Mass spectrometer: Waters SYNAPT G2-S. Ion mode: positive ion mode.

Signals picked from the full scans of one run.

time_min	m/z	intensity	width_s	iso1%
18.28	782.144	8.3e2	9	-
18.30	780.141	2.2e3	64	-
18.30	631.104	1.4e3	30	-
18.32	802.241	8.7e2	13	-
18.32	139.913	6.3e2	57	-
18.34	705.122	3.2e3	56	64
18.34	114.892	7.2e2	44	-
18.36	614.170	7.4e2	25	37
18.36	294.925	7.2e2	46	-
18.36	783.138	6.8e2	39	-
18.37	779.140	2.8e3	61	-
18.37	537.158	1.4e3	25	-
18.37	143.028	7.2e2	4	-
18.44	781.139	1.9e3	49	58
18.44	836.235	6.6e2	4	-
18.46	402.404	6.5e2	37	-
18.53	414.947	2.1e3	19	-
18.53	242.982	1.3e3	15	-
18.54	707.123	1.6e3	13	-
18.54	782.142	8.8e2	15	-
18.59	439.166	1.6e3	80	-
18.62	537.162	8.2e2	4	-
18.62	452.912	8.0e2	55	-
18.76	159.006	1.7e3	105	-
18.86	158.010	4.2e3	41	-
18.86	338.963	2.5e3	134	-
18.86	436.938	8.8e2	35	-
18.88	257.964	2.1e3	36	-
18.88	204.981	1.0e3	139	16
18.88	258.967	7.4e2	12	-
18.89	836.222	9.3e2	12	34
18.89	398.970	8.4e2	35	-
18.91	414.948	2.6e3	66	21
18.93	142.033	2.6e3	43	-
18.94	512.924	6.2e2	15	-
18.96	242.982	1.2e3	24	17
18.98	322.985	7.3e2	14	-
19.00	241.985	1.5e3	37	-
19.00	496.949	8.4e2	39	-
19.00	294.926	6.9e2	13	-
19.01	232.917	9.6e2	49	-
19.01	258.961	6.9e2	13	-
19.01	345.005	6.4e2	24	-
19.03	420.964	8.0e2	40	-
19.05	260.954	1.1e3	52	-
19.06	256.961	2.9e4	71	-
19.06	240.984	7.1e3	51	-
19.06	214.951	1.8e3	76	-
19.06	102.967	9.6e2	90	-
19.06	402.404	6.2e2	26	-
19.06	101.949	6.1e2	27	-
19.08	140.000	5.6e3	160	-
19.08	144.030	6.7e2	13	-
19.11	125.025	7.6e2	18	-
19.30	762.208	1.3e3	85	-
19.48	706.129	9.1e2	9	-
19.50	781.140	1.1e3	35	-
19.53	836.227	9.7e2	85	-
19.65	143.029	8.4e2	61	-
19.66	398.968	8.4e2	7	-
19.70	355.065	1.2e3	48	36
19.78	143.033	8.4e2	10	-
19.98	125.024	8.1e2	116	-
19.98	269.300	7.3e2	67	-
20.00	247.028	1.1e3	38	-
20.02	143.031	9.3e2	4	-
20.02	144.030	6.5e2	18	-
20.04	436.938	6.6e2	46	-
20.04	460.472	6.3e2	33	-
20.07	126.020	7.6e2	24	-
20.09	423.192	6.8e2	44	-
20.09	402.403	6.2e2	24	-
20.10	707.119	1.1e3	20	-
20.10	307.048	8.0e2	48	-
20.10	528.506	6.4e2	49	-
20.12	262.978	6.2e2	40	-
20.16	706.122	1.0e3	227	-
20.34	779.143	1.1e3	9	-
20.36	392.240	7.6e2	19	-
20.36	415.030	7.1e2	16	-
20.39	836.225	1.2e3	23	-
20.39	570.589	6.4e2	44	-
20.41	194.151	6.3e2	47	-
20.42	143.033	7.3e2	16	-
20.45	762.208	1.1e3	23	-
20.50	112.894	7.8e2	69	-
20.59	247.028	8.6e2	64	-
20.66	802.236	7.8e2	75	-
20.72	707.125	8.4e2	7	-
20.84	707.118	9.0e2	31	53
20.99	762.202	8.8e2	12	54
20.99	835.241	6.7e2	8	-
21.04	705.123	1.3e3	8	-
21.26	516.534	7.0e2	42	-
21.53	781.139	1.0e3	31	-
21.77	800.237	1.6e3	34	-
21.85	779.145	8.5e2	10	-
21.90	835.226	1.9e3	71	-
21.93	530.520	6.1e2	28	-
22.02	781.137	1.0e3	14	24
22.04	415.033	6.5e2	26	-
22.10	537.163	6.2e2	6	-
22.37	355.068	7.0e2	13	-
22.64	688.188	1.0e3	74	-
22.87	801.237	1.1e3	10	-
23.19	570.588	6.6e2	59	-
23.24	762.214	9.6e2	6	-
23.35	780.139	1.0e3	113	-
23.41	126.020	6.3e2	22	-
23.46	836.232	7.3e2	6	-
23.68	538.155	8.9e2	29	29
23.83	528.506	8.5e2	19	39
23.87	281.086	1.2e3	58	-
23.87	537.158	8.6e2	105	-
23.92	112.894	1.1e3	23	-
23.92	169.131	6.3e2	32	-
24.00	706.121	9.8e2	27	-
24.23	516.534	7.3e2	82	-
24.30	538.153	6.2e2	19	-
24.44	240.984	1.0e3	28	-
